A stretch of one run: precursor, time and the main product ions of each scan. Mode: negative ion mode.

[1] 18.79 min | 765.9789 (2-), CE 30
strong (>30%): 303.2331
medium (5-30%): 305.2491 372.4675 755.5527 849.2140 1473.9050

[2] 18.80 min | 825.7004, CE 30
strong (>30%): 100.9334 158.9754
medium (5-30%): 101.9341 123.1528 129.0190 159.9770 563.9269

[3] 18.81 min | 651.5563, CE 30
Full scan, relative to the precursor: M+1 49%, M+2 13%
strong (>30%): 109.8563 171.0950 222.0104 501.1328 553.5900

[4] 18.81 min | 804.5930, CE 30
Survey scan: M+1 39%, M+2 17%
strong (>30%): 804.5933
medium (5-30%): 244.0614 259.0847 312.1244 789.5710
weak (<5%): 90.9411 206.0464 327.1503 665.9698 790.5737

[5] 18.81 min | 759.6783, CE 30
strong (>30%): 279.2325 303.2331 699.6609
medium (5-30%): 152.9954 277.2167 304.2354 305.2484 439.2263
weak (<5%): 280.2363 306.2522 698.6559

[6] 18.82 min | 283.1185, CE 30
strong (>30%): 283.2642
weak (<5%): 282.2522 283.1570 283.1970

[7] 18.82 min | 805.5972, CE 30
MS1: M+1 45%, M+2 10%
strong (>30%): 805.5966
medium (5-30%): 244.0615 312.1251 790.5723
weak (<5%): 98.0195 105.1162 141.0170 167.8987 192.0313 245.0635 259.0848 313.1237

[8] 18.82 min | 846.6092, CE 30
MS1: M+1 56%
strong (>30%): 148.9525
medium (5-30%): 107.8038 108.4885 534.0822

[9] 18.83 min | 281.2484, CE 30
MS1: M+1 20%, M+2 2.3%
strong (>30%): 281.2485
weak (<5%): 110.8601

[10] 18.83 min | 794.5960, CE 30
strong (>30%): 100.9338 158.9754 427.4363 779.5871
medium (5-30%): 676.0526

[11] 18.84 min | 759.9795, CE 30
strong (>30%): 279.2327 303.2329
medium (5-30%): 152.9958 277.2176 278.2227 280.2363 304.2365 305.2480 306.2516 439.2266 699.6642
weak (<5%): 440.2275

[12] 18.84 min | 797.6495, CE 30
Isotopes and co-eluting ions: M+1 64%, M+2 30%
strong (>30%): 322.2366 345.0220 392.0863 699.5748 775.7569

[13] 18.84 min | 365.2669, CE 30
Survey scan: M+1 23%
strong (>30%): 283.2649
medium (5-30%): 59.0139 67.9544 240.0594 365.2691

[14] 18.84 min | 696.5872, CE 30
strong (>30%): 365.3798 383.3528 411.3842 426.3951 454.4262 466.4261 636.6230
medium (5-30%): 241.2173 253.2168 337.3471 382.3693 410.4002 438.3951 678.6384

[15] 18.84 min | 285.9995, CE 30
strong (>30%): 59.0138
medium (5-30%): 76.7056 175.0623

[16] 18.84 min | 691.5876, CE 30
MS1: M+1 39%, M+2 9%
strong (>30%): 81.1721 85.6500 89.7892 302.7000 338.7302 357.5145 437.6296

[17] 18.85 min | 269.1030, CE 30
strong (>30%): 58.0106 83.9669 106.1305 106.9501

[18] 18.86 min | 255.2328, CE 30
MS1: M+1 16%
strong (>30%): 255.2326
weak (<5%): 87.0085 173.0452

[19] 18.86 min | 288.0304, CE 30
strong (>30%): 59.0138
medium (5-30%): 203.9733 227.9728
weak (<5%): 185.9624 228.9807

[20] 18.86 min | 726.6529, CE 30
strong (>30%): 121.0294 667.6440
medium (5-30%): 77.9223 106.0462 133.9624 281.2502

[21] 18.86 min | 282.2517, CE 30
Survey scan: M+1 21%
strong (>30%): 282.2513
medium (5-30%): 73.9118 87.5229 124.5241 201.0262

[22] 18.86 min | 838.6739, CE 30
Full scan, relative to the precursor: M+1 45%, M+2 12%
strong (>30%): 279.2331 381.3718
medium (5-30%): 115.9584 141.0169 265.2184 280.2372 395.3895 421.0046 598.8878
weak (<5%): 233.8677

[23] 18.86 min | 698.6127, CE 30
strong (>30%): 638.6360
medium (5-30%): 97.0648 118.8911 161.0430 354.9485 393.3910 412.3900 549.0059 590.6132 637.6299

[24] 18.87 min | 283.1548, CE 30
strong (>30%): 83.0501 283.1576

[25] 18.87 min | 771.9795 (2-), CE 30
strong (>30%): 303.2328 305.2482
medium (5-30%): 152.9957 304.2360 306.2521 439.2246
weak (<5%): 440.2306 441.2397

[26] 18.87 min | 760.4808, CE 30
strong (>30%): 152.9954 277.2189 303.2326 304.2351 305.2478
medium (5-30%): 121.0298 122.0323 278.1363 279.2332 280.2372 306.2534 307.9959

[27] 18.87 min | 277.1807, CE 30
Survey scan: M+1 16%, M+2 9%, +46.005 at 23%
strong (>30%): 59.0138 277.1846
medium (5-30%): 59.0020 88.0670 115.1134 210.8990

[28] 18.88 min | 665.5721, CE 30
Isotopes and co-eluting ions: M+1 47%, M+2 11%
strong (>30%): 95.9156 356.6815 578.6204

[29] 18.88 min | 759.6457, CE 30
strong (>30%): 303.2329 305.2486
medium (5-30%): 121.0300 152.9965 277.2156 279.2331 303.2749 304.2345 306.2536 439.2267
weak (<5%): 115.9226 280.2352 291.7341 441.2401

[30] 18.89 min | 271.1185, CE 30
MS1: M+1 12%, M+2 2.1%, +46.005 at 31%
strong (>30%): 87.0087 271.1194

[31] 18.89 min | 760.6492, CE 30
strong (>30%): 152.9956 303.2329 304.2374 305.2490
medium (5-30%): 277.2182 279.2330 280.2347 306.2530 439.2281 677.0046

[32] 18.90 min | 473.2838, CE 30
strong (>30%): 59.0139 473.2836
medium (5-30%): 66.0596 87.0087 111.0457

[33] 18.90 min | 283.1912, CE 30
strong (>30%): 201.0256

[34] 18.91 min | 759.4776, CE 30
strong (>30%): 121.0292 303.2328 305.2492
medium (5-30%): 152.9957 275.2011 276.3407 277.2185 279.2331 304.2376 306.2519 439.2270 616.9884 686.9647 698.6617

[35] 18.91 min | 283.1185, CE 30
strong (>30%): 59.0138

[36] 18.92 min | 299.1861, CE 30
strong (>30%): 59.0138 87.0087 217.0037
medium (5-30%): 53.8960 53.9556 190.1462 255.8014

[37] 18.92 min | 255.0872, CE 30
strong (>30%): 227.8794

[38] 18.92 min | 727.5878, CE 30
strong (>30%): 121.0298 667.6442
medium (5-30%): 195.8300 281.2451 666.6364

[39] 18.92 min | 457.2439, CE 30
strong (>30%): 50.8024 59.0138 61.5936 73.3354 78.5154 110.9747 121.7557 208.7143 407.2276 411.5222

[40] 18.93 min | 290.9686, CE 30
strong (>30%): 61.9883
medium (5-30%): 59.0139 97.9310 137.9897

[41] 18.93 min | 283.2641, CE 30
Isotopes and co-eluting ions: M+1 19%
strong (>30%): 283.2641
weak (<5%): 201.0253

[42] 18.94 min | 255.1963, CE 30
strong (>30%): 255.1980
medium (5-30%): 173.0464

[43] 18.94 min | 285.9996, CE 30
strong (>30%): 59.0137
medium (5-30%): 225.9794 268.9024

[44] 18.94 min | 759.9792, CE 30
strong (>30%): 152.9961 277.2179 279.2336 303.2333 305.2479
medium (5-30%): 104.8645 109.8601 121.0296 304.2357 306.2532 439.2256

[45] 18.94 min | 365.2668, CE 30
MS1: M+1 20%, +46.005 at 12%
strong (>30%): 283.2640
medium (5-30%): 59.0134 102.7506 125.4184 288.4851 365.2693

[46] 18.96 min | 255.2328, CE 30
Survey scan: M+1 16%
strong (>30%): 255.2326
weak (<5%): 87.0087 173.0453

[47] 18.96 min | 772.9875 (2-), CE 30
strong (>30%): 303.2329 305.2483
medium (5-30%): 152.9957 304.2363 306.2520 439.2264
weak (<5%): 441.2371

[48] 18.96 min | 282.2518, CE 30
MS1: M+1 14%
strong (>30%): 282.2521
medium (5-30%): 88.0377 102.9972 107.9421 201.0240

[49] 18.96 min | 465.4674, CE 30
strong (>30%): 59.0137 405.2850 465.4695
medium (5-30%): 61.9883 242.7778 257.8457 270.2546 288.7091 366.9874 374.0390

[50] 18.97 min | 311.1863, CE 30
strong (>30%): 50.0280 172.1783 201.9853 223.2071 267.1969

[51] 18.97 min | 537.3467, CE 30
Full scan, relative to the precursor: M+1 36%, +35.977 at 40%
strong (>30%): 59.0139 62.8116 64.4131 65.6820 171.1408 180.7064 217.7260 477.3292

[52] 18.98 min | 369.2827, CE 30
strong (>30%): 59.0137 99.0090 369.2873
medium (5-30%): 59.0678 119.1534 279.9162

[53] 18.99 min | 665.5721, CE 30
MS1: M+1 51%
strong (>30%): 83.3570 89.8298 137.7992 172.2379 200.3468 223.8016

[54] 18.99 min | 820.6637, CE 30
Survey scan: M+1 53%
strong (>30%): 141.0168
medium (5-30%): 127.4421
weak (<5%): 404.5246 411.8341

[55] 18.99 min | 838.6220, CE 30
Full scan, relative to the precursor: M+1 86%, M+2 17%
strong (>30%): 100.9334 158.9754
weak (<5%): 97.0657 101.9341 141.0175 149.0483

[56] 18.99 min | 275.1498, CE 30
strong (>30%): 59.0141 99.0456 212.8306 275.1520

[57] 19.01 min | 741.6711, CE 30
strong (>30%): 681.6548
medium (5-30%): 253.2170 395.3954 396.3914 438.4324 439.4368 451.4351 679.6489 680.6522
weak (<5%): 303.2342 382.9191 450.4348 645.6395 682.6529

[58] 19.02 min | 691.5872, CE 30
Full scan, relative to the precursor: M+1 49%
strong (>30%): 86.9963 376.0731 376.1367 403.5304

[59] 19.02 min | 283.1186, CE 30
strong (>30%): 283.2641
weak (<5%): 282.2518 283.1972

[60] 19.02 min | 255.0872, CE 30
strong (>30%): 87.0080

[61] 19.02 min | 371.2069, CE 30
strong (>30%): 51.6731 59.0138 62.7095 65.7952 233.4394 371.2065
medium (5-30%): 50.9047 63.5598 98.2212

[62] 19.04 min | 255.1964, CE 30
strong (>30%): 255.2325
medium (5-30%): 255.1984
weak (<5%): 255.1241 255.1607

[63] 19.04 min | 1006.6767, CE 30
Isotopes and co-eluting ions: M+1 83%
strong (>30%): 277.2186 281.2481 623.5652

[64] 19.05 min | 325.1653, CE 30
strong (>30%): 61.9881 325.1684

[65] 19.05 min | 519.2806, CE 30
strong (>30%): 59.0138 215.7507 265.3003 317.2932

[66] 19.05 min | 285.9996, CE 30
strong (>30%): 59.0138
medium (5-30%): 102.0195 156.9344

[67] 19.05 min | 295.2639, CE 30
strong (>30%): 295.2654
medium (5-30%): 213.1519

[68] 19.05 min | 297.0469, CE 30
strong (>30%): 53.9865 78.8963 86.0878

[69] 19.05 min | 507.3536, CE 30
strong (>30%): 55.9873 59.0139 70.0666 193.1341

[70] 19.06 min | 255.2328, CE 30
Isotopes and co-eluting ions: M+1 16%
strong (>30%): 255.2326
weak (<5%): 173.0453

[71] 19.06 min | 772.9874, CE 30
strong (>30%): 303.2327 305.2486 712.6738
medium (5-30%): 152.9957 259.2430 304.2364 306.2526 439.2274
weak (<5%): 426.4081 713.6824

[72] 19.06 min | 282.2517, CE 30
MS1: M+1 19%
strong (>30%): 282.2516
medium (5-30%): 96.0703 163.0860 192.1352

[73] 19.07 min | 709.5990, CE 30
strong (>30%): 425.4019 649.6340
medium (5-30%): 78.9638 253.2181 379.3958 406.4059 407.4095 440.4100 450.4350 468.4442 480.4435 617.6154 648.6304 650.6188

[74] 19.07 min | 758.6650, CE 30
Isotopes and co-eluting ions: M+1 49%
strong (>30%): 121.0294
weak (<5%): 303.2350

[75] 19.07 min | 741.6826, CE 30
strong (>30%): 193.7885 681.6562
medium (5-30%): 101.0139 152.9958 238.2071 279.2349 281.2481 301.2163 303.2347 714.9639

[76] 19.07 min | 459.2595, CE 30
strong (>30%): 59.0140 90.0843 158.8451 316.8197 410.3710

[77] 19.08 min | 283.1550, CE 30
strong (>30%): 283.2641
weak (<5%): 283.1972

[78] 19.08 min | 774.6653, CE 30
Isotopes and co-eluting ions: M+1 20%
strong (>30%): 132.8986 134.1261 162.8628 274.2128 303.2335 304.2381 305.2486 664.4821 715.5892

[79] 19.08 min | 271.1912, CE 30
strong (>30%): 59.0138 271.1921

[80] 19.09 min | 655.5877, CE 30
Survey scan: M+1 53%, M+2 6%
strong (>30%): 132.0964 136.0977 154.8674 347.9470

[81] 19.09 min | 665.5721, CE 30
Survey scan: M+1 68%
strong (>30%): 74.0717 98.8772 121.0220 135.9227 244.7274 254.2469 286.2752 319.3789 351.3618 379.3565 422.3954 559.4443 578.9496 648.6241

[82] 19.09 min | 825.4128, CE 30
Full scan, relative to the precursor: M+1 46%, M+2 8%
strong (>30%): 90.7655 162.7611

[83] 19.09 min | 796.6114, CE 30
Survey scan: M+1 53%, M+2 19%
strong (>30%): 100.9335 158.9751
medium (5-30%): 222.7518 363.6796 389.6537

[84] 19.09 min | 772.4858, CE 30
strong (>30%): 303.2331 305.2481
medium (5-30%): 152.9958 304.2363 306.2522 439.2282 711.6776 712.6729
weak (<5%): 325.3115 441.2444

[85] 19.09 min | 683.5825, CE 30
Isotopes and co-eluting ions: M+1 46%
strong (>30%): 123.0430 392.3848 636.6203 637.6291

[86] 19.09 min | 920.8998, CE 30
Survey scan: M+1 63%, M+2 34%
strong (>30%): 283.2638
medium (5-30%): 283.3011 392.3909 636.6332
weak (<5%): 98.9390

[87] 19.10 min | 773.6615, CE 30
strong (>30%): 303.2327 304.2357 305.2491
medium (5-30%): 152.9964 259.2412 306.2525 439.2248 466.0924 566.4282 591.2325 753.9827

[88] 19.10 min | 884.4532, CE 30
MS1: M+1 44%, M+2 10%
strong (>30%): 121.0294

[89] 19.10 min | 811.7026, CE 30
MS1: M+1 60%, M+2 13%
strong (>30%): 108.6550 182.2102

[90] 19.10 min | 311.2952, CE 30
strong (>30%): 223.2073 311.2973
medium (5-30%): 90.0027 180.1569

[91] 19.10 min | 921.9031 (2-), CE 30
strong (>30%): 158.9759 283.2642 284.2690 637.6375
medium (5-30%): 182.3137 258.8596 438.9159 809.2490

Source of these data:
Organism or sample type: Caenorhabditis elegans
Mass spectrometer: Thermo Orbitrap ID-X Tribrid
Study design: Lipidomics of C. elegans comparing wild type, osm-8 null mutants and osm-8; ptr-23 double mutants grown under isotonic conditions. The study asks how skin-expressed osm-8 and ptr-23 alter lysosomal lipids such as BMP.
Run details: medium: NGM plates with OP50, 51 mM NaCl; material: whole worms (day 1 adults); genotype: wild type; time: day 1 adult; method: negative mode lipidomics, C18
Dataset: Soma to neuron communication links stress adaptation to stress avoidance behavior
